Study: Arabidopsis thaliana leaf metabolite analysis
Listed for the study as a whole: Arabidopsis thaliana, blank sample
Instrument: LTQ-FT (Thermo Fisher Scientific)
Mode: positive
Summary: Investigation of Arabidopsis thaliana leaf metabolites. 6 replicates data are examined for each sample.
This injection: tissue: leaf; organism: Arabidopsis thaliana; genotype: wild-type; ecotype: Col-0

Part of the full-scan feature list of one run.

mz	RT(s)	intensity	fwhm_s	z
265.954	245	2.9e4	7	-
553.931	245	1.5e4	6	-
1120.671	245	1.2e4	7	-
1361.260	246	1.3e4	7	-
609.327	248	1.1e4	6	-
609.346	251	4.5e3	10	-
1360.761	252	7.6e3	9	-
1120.671	253	9.1e3	12	-
235.181	253	8.7e3	17	-
609.242	253	4.4e3	8	-
1124.628	253	4.4e3	6	-
1103.650	255	9.9e3	14	-
810.465	255	7.7e3	7	-
1142.659	255	7.3e3	6	-
267.951	255	2.0e4	5	-
269.948	255	9.5e3	31	-
222.948	255	6.7e3	8	-
607.249	255	3.7e3	10	-
311.995	256	3.2e4	11	-
265.954	256	2.3e4	10	-
811.391	256	8.9e3	9	-
809.411	256	6.9e3	8	-
609.265	257	4.0e4	18	-
810.889	257	2.0e4	9	-
570.827	257	1.2e4	10	-
626.345	257	1.0e4	18	-
609.253	257	5.5e3	7	-
265.954	264	2.7e4	7	-
570.325	264	2.3e4	24	-
553.931	264	1.9e4	12	-
625.276	264	1.7e4	34	-
609.250	264	8.1e3	11	-
609.312	264	5.7e3	7	-
235.181	267	8.2e3	17	-
1104.707	268	3.1e4	33	-
1121.171	268	2.2e4	10	-
1118.723	268	1.6e4	18	-
1361.763	268	1.6e4	18	-
819.416	273	1.1e4	14	-
626.344	275	1.0e4	11	-
609.310	275	5.5e3	14	-
1124.628	275	3.9e3	8	-
1142.656	277	8.5e3	8	-
1139.595	277	7.1e3	17	-
810.365	278	6.5e3	13	-
816.985	279	8.1e3	4	-
265.954	280	2.4e4	8	-
222.948	280	6.0e3	8	-
609.325	280	5.2e3	8	-
267.951	281	2.5e4	11	-
609.237	281	4.1e3	8	-
235.181	284	9.7e3	7	-
1361.260	285	1.6e4	11	-
953.426	286	1.4e4	6	-
810.966	286	8.4e3	10	-
309.993	289	6.7e3	18	-
267.951	290	2.2e4	5	-
1120.671	290	1.3e4	11	2
608.270	295	1.9e4	10	-
553.932	295	1.5e4	10	-
808.407	296	1.5e4	27	-
686.628	305	1.9e4	6	-
432.746	306	4.2e4	7	-
516.708	306	3.4e4	6	-
684.631	306	2.7e4	6	-
394.790	306	2.4e4	5	-
768.593	306	2.2e4	5	-
736.602	306	2.1e4	4	-
342.819	307	4.2e4	9	-
296.813	307	2.7e4	8	-
434.745	307	1.2e4	5	-
548.698	308	2.9e4	5	-
206.886	308	2.7e4	4	-
716.621	308	2.6e4	5	-
646.674	308	2.5e4	5	-
382.773	308	2.3e4	7	-
466.734	308	2.2e4	6	-
594.703	308	2.1e4	6	-
212.852	308	2.0e4	5	-
800.583	308	1.9e4	5	-
718.618	308	1.6e4	5	-
632.659	309	2.6e4	8	-
884.544	309	2.0e4	5	-
886.542	310	2.3e4	5	-
460.768	311	2.9e4	6	-
376.807	311	2.0e4	7	-
944.480	312	2.9e4	5	-
544.730	312	2.4e4	6	-
374.812	312	1.8e4	7	-
206.886	313	3.7e4	4	-
393.023	319	1.5e4	5	-
235.181	320	3.8e4	5	-
249.206	327	2.8e4	9	-
258.112	327	9.6e3	7	-
394.111	328	1.4e4	6	-
490.177	329	3.6e4	11	-
610.284	330	3.1e4	11	-
464.048	330	9.2e3	10	-
378.039	330	7.4e3	7	-
609.263	330	6.0e3	14	-
